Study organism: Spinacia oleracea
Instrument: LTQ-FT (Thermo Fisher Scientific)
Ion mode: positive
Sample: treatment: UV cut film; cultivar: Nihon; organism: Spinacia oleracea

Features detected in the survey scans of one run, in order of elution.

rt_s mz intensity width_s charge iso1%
2167 394.892 1.0e4 14 - -
2167 425.267 9.4e3 6 - -
2167 502.585 8.7e3 14 - -
2167 1455.991 8.7e3 12 - -
2169 617.421 1.5e4 10 1 38
2171 557.300 1.5e4 29 - -
2175 552.854 1.8e4 12 - -
2176 225.796 2.1e4 8 3 43
2176 308.001 1.9e4 20 1 16
2176 394.906 1.5e4 10 - -
2176 425.283 1.5e4 14 - -
2176 368.579 9.7e3 27 - -
2178 691.081 2.4e4 16 - -
2178 699.358 2.3e4 12 1 37
2178 789.804 2.1e4 18 - -
2178 1148.603 1.8e4 14 2 122
2178 338.693 1.8e4 10 - -
2178 736.414 1.6e4 10 - -
2178 1105.718 1.3e4 32 - -
2178 1026.488 1.3e4 10 1 64
2178 610.213 1.2e4 40 - -
2178 378.030 8.6e3 37 - -
2178 761.446 8.5e3 8 - -
2180 614.297 2.4e4 12 - -
2180 552.870 2.1e4 14 - -
2180 1132.743 1.9e4 66 - -
2180 715.332 1.8e4 14 - -
2180 921.441 1.6e4 20 - -
2180 394.911 1.5e4 20 - -
2180 1382.131 1.5e4 24 - -
2180 460.727 1.5e4 10 - -
2180 1485.771 1.2e4 12 - -
2180 704.336 1.2e4 8 - -
2180 747.429 1.2e4 12 1 36
2180 659.345 1.2e4 10 - -
2180 368.584 1.1e4 14 - -
2180 1052.410 9.9e3 8 - -
2180 382.030 8.9e3 105 - -
2182 236.184 2.5e4 34 - -
2185 691.105 1.8e4 30 - -
2185 789.830 1.3e4 18 - -
2185 425.298 9.6e3 26 - -
2187 826.424 2.2e4 20 1 38
2187 691.090 2.1e4 24 - -
2187 614.306 2.0e4 15 - -
2187 789.816 1.7e4 16 - -
2187 425.293 1.3e4 9 - -
2187 1105.740 1.2e4 14 - -
2187 394.915 1.1e4 30 - -
2187 394.918 1.1e4 24 - -
2187 1238.027 8.4e3 14 3 119
2187 378.030 8.1e3 13 - -
2189 551.353 1.5e4 28 - -
2189 925.023 1.0e4 8 - -
2189 189.017 8.5e3 49 - -
2191 508.341 2.4e4 43 1 30
2191 249.206 1.8e4 20 - -
2191 266.233 1.7e4 18 - -
2191 812.422 1.1e4 22 - -
2193 614.317 1.7e4 24 - -
2193 309.998 1.6e4 17 1 29
2193 552.888 1.4e4 18 - -
2193 840.403 1.4e4 27 - -
2193 921.464 1.1e4 28 - -
2193 394.922 9.4e3 24 - -
2193 460.743 8.5e3 16 - -
2195 308.001 1.8e4 20 - -
2197 766.207 1.3e4 11 - -
2199 387.181 3.0e4 10 1 21
2199 404.207 1.7e4 11 - -
2199 995.455 1.1e4 11 - -
2201 236.184 2.8e4 31 - -
2201 378.030 8.6e3 15 1 34
2202 350.117 2.8e4 69 1 19
2202 541.282 2.5e4 35 - -
2202 308.001 1.6e4 17 1 20
2210 309.998 1.6e4 22 - -
2210 551.352 1.1e4 9 - -
2210 745.623 1.0e4 35 1 42
2213 504.318 2.6e4 11 - -
2215 225.796 1.8e4 7 3 67
2215 425.283 1.6e4 30 - -
2215 381.036 1.3e4 98 - -
2215 378.030 8.5e3 20 - -
2217 1148.601 3.1e4 13 2 101
2217 1163.661 1.8e4 6 - -
2217 766.069 1.3e4 11 3 115
2217 327.689 1.2e4 14 - -
2217 325.214 1.2e4 18 - -
2217 394.893 1.1e4 17 - -
2217 541.616 1.0e4 33 - -
2217 347.200 9.2e3 16 - -
2219 502.597 2.8e4 14 - -
2219 394.899 2.8e4 11 - -
2219 921.416 2.7e4 14 - -
2219 338.693 2.4e4 9 2 22
2219 460.716 2.3e4 13 - -
2219 425.276 2.3e4 14 - -
2219 715.331 2.3e4 14 1 35
2219 497.312 1.7e4 9 - -
